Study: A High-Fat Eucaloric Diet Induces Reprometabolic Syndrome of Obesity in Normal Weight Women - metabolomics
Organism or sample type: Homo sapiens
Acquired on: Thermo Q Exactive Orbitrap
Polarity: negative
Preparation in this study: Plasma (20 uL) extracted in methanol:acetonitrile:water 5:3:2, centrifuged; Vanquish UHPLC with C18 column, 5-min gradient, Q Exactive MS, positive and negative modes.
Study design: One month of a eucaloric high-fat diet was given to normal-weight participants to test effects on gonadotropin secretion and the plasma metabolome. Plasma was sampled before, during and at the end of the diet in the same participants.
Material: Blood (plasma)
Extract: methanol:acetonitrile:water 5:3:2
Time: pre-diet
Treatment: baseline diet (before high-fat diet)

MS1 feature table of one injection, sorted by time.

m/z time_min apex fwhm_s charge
229.984 0.48 1.6e5 3 -
86.751 0.48 1.0e5 3 -
339.015 0.49 2.7e5 3 -
677.540 0.49 2.2e5 2 -
290.005 0.49 1.9e5 3 -
678.540 0.49 1.8e5 1 -
217.003 0.49 1.8e5 2 -
214.025 0.49 1.8e5 3 -
202.987 0.49 1.5e5 1 -
305.999 0.49 9.8e4 2 -
327.015 0.49 3.4e5 4 -
668.055 0.49 3.4e5 3 2
256.001 0.49 2.2e5 3 -
186.979 0.49 2.2e5 2 -
345.025 0.49 2.0e5 4 -
659.570 0.49 1.8e5 3 -
240.043 0.49 1.8e5 2 -
669.555 0.49 1.7e5 1 -
82.258 0.49 1.6e5 4 -
140.002 0.49 1.6e5 3 -
171.076 0.49 1.5e5 4 -
257.022 0.49 1.5e5 2 -
843.058 0.49 1.3e5 2 -
257.008 0.49 1.2e5 3 -
313.065 0.49 1.2e5 3 -
212.959 0.50 2.5e5 3 -
269.010 0.50 1.8e5 3 -
228.990 0.50 1.4e5 2 -
97.967 0.50 1.3e5 4 -
73.231 0.50 1.3e5 1 -
375.037 0.50 1.0e5 3 -
130.032 0.51 4.0e5 3 -
231.062 0.51 3.3e5 5 -
321.042 0.51 3.2e5 3 -
951.159 0.51 3.0e5 2 -
353.996 0.51 2.8e5 4 -
330.095 0.51 2.6e5 4 -
211.987 0.51 2.4e5 3 -
290.072 0.51 2.4e5 5 -
283.026 0.51 2.1e5 3 -
169.977 0.51 2.0e5 3 -
373.010 0.51 1.9e5 2 -
169.061 0.51 1.3e5 4 -
652.081 0.51 1.1e5 2 -
323.001 0.51 1.1e5 2 -
123.970 0.51 9.6e4 3 -
75.228 0.51 7.1e4 3 -
100.039 0.51 4.2e5 3 -
273.073 0.51 3.6e5 2 1
171.000 0.51 3.4e5 3 -
176.992 0.51 3.2e5 4 -
641.091 0.51 3.0e5 4 -
299.020 0.51 1.9e5 4 -
202.091 0.51 1.8e5 4 -
105.073 0.51 1.4e5 1 -
185.971 0.51 1.4e5 3 -
115.063 0.51 1.1e5 3 -
125.986 0.51 1.1e5 3 -
970.131 0.51 9.3e4 2 -
167.009 0.52 2.9e5 3 -
913.211 0.52 2.4e5 2 -
254.994 0.52 2.2e5 3 -
271.025 0.52 1.9e5 3 -
177.992 0.52 1.6e5 4 -
361.021 0.52 1.0e5 3 -
405.028 0.52 3.1e5 2 -
173.056 0.52 2.8e5 3 -
356.993 0.52 2.3e5 6 -
354.013 0.52 2.0e5 3 -
496.046 0.52 1.9e5 3 -
254.982 0.52 1.6e5 4 -
311.037 0.52 1.5e5 2 -
305.063 0.52 1.1e5 4 -
245.078 0.53 4.1e5 4 -
268.055 0.53 3.9e5 3 -
125.034 0.53 3.8e5 7 -
661.066 0.53 3.8e5 3 1
141.066 0.53 3.2e5 7 -
102.018 0.53 2.7e5 7 -
411.020 0.53 2.6e5 2 -
194.927 0.53 2.5e5 2 -
354.994 0.53 2.5e5 5 -
352.015 0.53 2.1e5 3 -
159.109 0.53 2.1e5 1 -
334.027 0.53 2.0e5 3 -
283.043 0.53 1.9e5 2 -
444.970 0.53 1.8e5 1 -
255.048 0.53 1.8e5 2 -
152.046 0.53 1.7e5 8 -
129.066 0.53 1.7e5 3 -
545.105 0.53 1.7e5 4 -
719.095 0.53 1.6e5 3 -
149.011 0.53 1.6e5 4 -
651.079 0.53 1.5e5 2 -
97.958 0.53 1.4e5 2 -
164.542 0.53 1.4e5 4 -
141.029 0.53 1.3e5 6 -
462.068 0.53 1.2e5 2 -
177.003 0.53 1.2e5 3 -
107.029 0.53 1.1e5 4 -
98.963 0.53 9.4e4 3 -
207.014 0.53 2.9e5 3 -
163.024 0.53 2.0e5 2 -
155.045 0.53 1.7e5 2 -
172.830 0.53 1.4e5 3 -
563.116 0.53 1.2e5 2 -
194.936 0.54 2.1e5 2 -
741.067 0.54 1.4e5 2 -
144.029 0.54 1.2e5 5 -
386.977 0.54 8.8e4 2 -
170.832 0.54 2.9e5 3 -
256.016 0.54 2.9e5 3 -
757.044 0.54 2.7e5 2 -
174.946 0.54 2.6e5 3 -
217.083 0.54 2.5e5 5 -
209.030 0.54 2.3e5 6 -
227.984 0.54 2.2e5 4 -
168.835 0.54 2.1e5 2 -
445.979 0.54 2.1e5 3 -
402.954 0.54 2.0e5 2 -
524.986 0.54 2.0e5 2 -
180.498 0.54 1.7e5 4 -
98.973 0.54 1.6e5 3 -
229.083 0.54 1.4e5 3 -
696.012 0.54 1.4e5 2 -
775.017 0.54 1.3e5 1 -
786.975 0.54 1.1e5 4 -
85.999 0.55 4.3e5 4 -
148.863 0.55 4.2e5 2 -
377.957 0.55 4.1e5 3 -
274.105 0.55 4.0e5 4 1
199.969 0.55 3.9e5 4 -
351.013 0.55 3.8e5 3 -
78.917 0.55 3.3e5 4 -
340.001 0.55 3.3e5 4 -
300.005 0.55 3.2e5 4 -
208.867 0.55 3.0e5 2 -
185.949 0.55 2.7e5 4 -
176.935 0.55 2.7e5 2 -
772.010 0.55 2.4e5 2 -
446.976 0.55 2.3e5 2 -
159.844 0.55 2.0e5 2 -
441.972 0.55 2.0e5 3 -
131.001 0.55 1.9e5 4 -
375.985 0.55 1.8e5 4 -
539.950 0.55 1.7e5 2 -
368.986 0.55 1.7e5 3 -
710.010 0.55 1.4e5 3 -
357.994 0.55 1.3e5 3 -
692.006 0.55 1.2e5 3 -
172.027 0.55 1.1e5 5 -
106.013 0.55 9.5e4 2 -
351.977 0.55 9.4e4 4 -
693.007 0.55 9.1e4 2 -
161.011 0.55 1.3e5 4 -
123.019 0.55 1.1e5 6 -
386.989 0.55 7.6e4 2 -
299.986 0.56 2.4e5 3 -
226.976 0.56 2.2e5 5 -
409.986 0.56 1.8e5 3 -
415.948 0.56 1.7e5 2 -
193.035 0.56 1.4e5 3 -
126.030 0.56 1.1e5 4 -
434.972 0.56 1.0e5 3 -
190.038 0.56 9.9e4 4 -
411.984 0.56 9.6e4 2 -
150.030 0.56 7.4e4 5 -
462.990 0.56 2.2e5 2 -
330.482 0.56 2.0e5 2 -
355.985 0.56 2.0e5 3 -
161.841 0.56 1.7e5 2 -
124.990 0.56 1.5e5 4 -
407.990 0.56 1.4e5 2 -
156.983 0.56 1.4e5 3 -
463.988 0.56 1.4e5 2 -
358.980 0.56 1.2e5 2 -
353.987 0.56 1.2e5 2 -
383.485 0.56 1.2e5 1 -
208.934 0.56 9.8e4 2 -
417.946 0.56 9.0e4 2 -
447.982 0.56 7.8e4 3 -
378.981 0.56 7.3e4 1 -
110.916 0.56 7.0e4 2 -
303.980 0.57 4.0e5 3 -
80.915 0.57 3.9e5 4 -
342.987 0.57 3.8e5 4 -
250.976 0.57 3.3e5 3 -
354.986 0.57 3.0e5 3 -
123.948 0.57 3.0e5 3 -
328.485 0.57 2.3e5 3 -
356.983 0.57 2.2e5 3 -
106.921 0.57 1.9e5 3 -
305.977 0.57 1.9e5 2 -
432.976 0.57 1.9e5 3 -
464.986 0.57 1.8e5 3 -
190.892 0.57 1.8e5 3 -
108.918 0.57 1.7e5 3 -
201.802 0.57 1.4e5 2 -
382.486 0.57 1.2e5 1 -
91.965 0.57 1.2e5 2 -
189.040 0.57 1.0e5 3 -
408.987 0.57 1.0e5 2 -
487.976 0.57 9.6e4 2 -
384.484 0.57 9.3e4 1 -
517.990 0.57 8.2e4 2 -
276.480 0.57 7.8e4 2 -
184.942 0.57 6.1e4 4 -
112.003 0.57 5.5e4 4 -
147.029 0.57 3.4e5 5 -
246.982 0.57 3.2e5 3 -
125.945 0.57 3.1e5 3 -
329.483 0.57 2.7e5 3 -
164.835 0.57 2.3e5 3 -
290.994 0.57 2.2e5 4 -
149.044 0.57 1.8e5 4 -
74.939 0.57 1.8e5 3 -
460.993 0.57 1.3e5 2 -
204.070 0.57 1.2e5 4 -
331.481 0.57 1.2e5 2 -
515.993 0.57 1.0e5 2 -
327.487 0.57 9.0e4 2 -
485.979 0.57 8.4e4 2 -
177.859 0.57 8.3e4 4 -
461.992 0.57 8.2e4 2 -
436.488 0.57 7.8e4 2 -
176.858 0.57 7.0e4 3 -
152.001 0.57 5.8e4 3 -
216.928 0.57 5.2e4 4 -
129.018 0.58 4.0e5 5 -
195.050 0.58 3.9e5 3 -
191.055 0.58 3.0e5 4 -
182.031 0.58 2.5e5 2 -
132.885 0.58 2.0e5 2 -
176.836 0.58 2.0e5 2 -
160.061 0.58 2.0e5 2 -
286.026 0.58 1.9e5 3 -
180.859 0.58 1.3e5 4 -
167.996 0.58 1.3e5 3 -
192.889 0.58 1.1e5 3 -
178.858 0.58 1.1e5 4 -
198.934 0.58 1.0e5 2 -
200.931 0.58 9.9e4 1 -
224.007 0.58 9.1e4 2 -
116.003 0.58 9.0e4 3 -
439.928 0.59 4.0e5 2 -
724.975 0.59 3.5e5 3 1
157.862 0.59 3.4e5 3 -
111.019 0.59 3.3e5 7 -
165.040 0.59 3.1e5 6 -
130.050 0.59 2.7e5 2 -
156.865 0.59 2.6e5 2 -
114.018 0.59 2.4e5 9 -
463.954 0.59 2.2e5 3 -
204.994 0.59 2.2e5 1 -
688.998 0.59 2.2e5 4 1
151.873 0.59 2.1e5 3 -
181.000 0.59 2.1e5 2 -
760.952 0.59 1.9e5 3 -
156.924 0.59 1.8e5 4 -
99.007 0.59 1.7e5 2 -
403.950 0.59 1.7e5 2 -
349.006 0.59 1.6e5 3 -
335.982 0.59 1.5e5 1 -
762.949 0.59 1.5e5 3 -
96.921 0.59 1.5e5 2 -
710.980 0.59 1.3e5 2 -
369.984 0.59 1.3e5 4 -
161.008 0.59 1.3e5 3 -
139.025 0.59 1.2e5 2 -
96.019 0.59 1.2e5 2 -
322.002 0.59 1.1e5 1 -
138.030 0.59 1.1e5 4 -
168.831 0.59 1.0e5 1 -
437.918 0.59 1.0e5 2 -
366.985 0.59 9.9e4 3 -
125.000 0.59 9.6e4 3 -
139.050 0.59 9.2e4 5 -
175.839 0.59 8.7e4 2 -
173.842 0.59 7.9e4 2 -
210.931 0.59 7.8e4 3 -
441.925 0.59 7.6e4 1 -
461.007 0.59 7.6e4 2 -
97.003 0.59 6.6e4 4 -
158.938 0.59 6.3e4 2 -
499.931 0.59 5.9e4 2 -
151.050 0.59 5.8e4 2 -
479.897 0.59 5.5e4 2 -
122.974 0.59 5.4e4 3 -
159.040 0.59 5.0e4 3 -
255.233 0.59 4.8e4 2 -
108.901 0.59 4.6e4 1 -
296.038 0.59 4.1e5 2 -
266.947 0.59 3.7e5 2 -
69.008 0.59 3.6e5 3 -
548.001 0.59 3.3e5 1 -
137.873 0.59 3.0e5 1 -
91.002 0.59 2.9e5 2 -
206.031 0.59 2.8e5 1 -
107.024 0.59 2.6e5 7 -
98.965 0.59 2.6e5 2 -
199.010 0.59 2.5e5 1 -
112.998 0.59 2.5e5 2 -
165.837 0.59 2.3e5 2 -
163.839 0.59 2.0e5 2 -
124.014 0.59 1.8e5 2 -
264.998 0.59 1.6e5 1 -
139.870 0.59 1.5e5 2 -
189.087 0.59 1.1e5 2 -
139.001 0.59 1.0e5 1 -
112.014 0.59 9.7e4 2 -
152.936 0.59 9.6e4 3 -
112.039 0.59 9.5e4 3 -
126.018 0.59 8.1e4 2 -
264.989 0.59 7.4e4 1 -
169.952 0.59 6.9e4 1 -
119.024 0.59 6.9e4 4 -
189.988 0.59 6.5e4 1 -
319.008 0.59 6.1e4 2 -
182.056 0.59 5.4e4 4 -
84.019 0.59 5.1e4 2 -
120.019 0.59 4.7e4 5 -
65.997 0.59 4.6e4 5 -
136.050 0.60 4.0e5 6 -
201.025 0.60 3.2e5 2 -
95.024 0.60 2.9e5 6 -
127.000 0.60 2.7e5 2 -
187.009 0.60 2.3e5 2 -
99.924 0.60 2.2e5 2 -
234.976 0.60 1.8e5 2 -
118.898 0.60 1.5e5 2 -
134.035 0.60 1.5e5 5 -
165.004 0.60 1.5e5 2 -
140.045 0.60 1.4e5 8 -
172.946 0.60 1.3e5 1 -
110.023 0.60 1.2e5 4 -
90.018 0.60 1.2e5 2 -
217.003 0.60 1.1e5 1 -
443.921 0.60 1.0e5 2 -
151.006 0.60 9.2e4 3 -
142.050 0.60 8.7e4 3 -
215.936 0.60 8.6e4 1 -
318.015 0.60 8.5e4 2 -
132.056 0.60 8.4e4 2 -
144.066 0.60 8.1e4 1 -
140.009 0.60 8.0e4 2 -
343.047 0.60 7.9e4 2 -
118.040 0.60 7.8e4 3 -
213.880 0.60 7.7e4 2 -
176.981 0.60 7.3e4 3 -
236.971 0.60 7.2e4 1 -
235.974 0.60 6.7e4 1 -
138.889 0.60 6.5e4 2 -
127.039 0.60 4.7e4 7 -
80.024 0.60 4.5e4 2 -
181.036 0.60 4.3e5 1 -
135.970 0.60 3.7e5 2 -
73.028 0.60 2.8e5 3 -
150.889 0.60 2.8e5 2 -
260.024 0.60 2.6e5 2 -
220.028 0.60 2.5e5 2 -
112.984 0.60 1.8e5 2 -
254.990 0.60 1.6e5 1 -
100.003 0.60 1.3e5 6 -
143.045 0.60 1.3e5 6 -
187.097 0.60 1.2e5 1 -
124.039 0.60 1.2e5 1 -
323.964 0.60 1.0e5 2 -
133.049 0.60 8.8e4 2 -
152.886 0.60 8.5e4 1 -
84.989 0.60 7.9e4 1 -
120.055 0.60 7.2e4 2 -
111.055 0.60 6.1e4 2 -
76.957 0.60 4.0e4 1 -
181.050 0.61 2.4e5 1 -
160.892 0.61 1.3e5 50 -
194.045 0.61 1.2e5 1 -
156.894 0.61 1.1e5 54 -
211.047 0.61 8.1e4 2 -
158.892 0.61 7.6e4 53 -
164.895 0.61 7.3e4 50 -
240.871 0.61 4.5e4 2 -
118.950 0.61 4.2e4 1 -
321.966 0.61 3.8e5 2 -
172.957 0.61 2.9e5 2 -
346.011 0.61 2.1e5 9 -
194.905 0.61 2.0e5 2 -
162.893 0.61 1.9e5 42 -
383.967 0.61 1.6e5 4 -
150.022 0.61 1.3e5 1 -
159.893 0.61 1.2e5 52 -
244.998 0.61 8.6e4 2 -
100.984 0.61 7.6e4 1 -
161.893 0.61 7.5e4 51 -
84.950 0.61 3.6e4 2 -
276.988 0.61 3.1e4 3 -
227.997 0.62 2.0e5 1 -
230.992 0.62 4.4e4 3 -
71.012 0.63 4.3e5 1 -
121.028 0.63 2.9e5 4 -
236.078 0.63 3.2e4 2 -
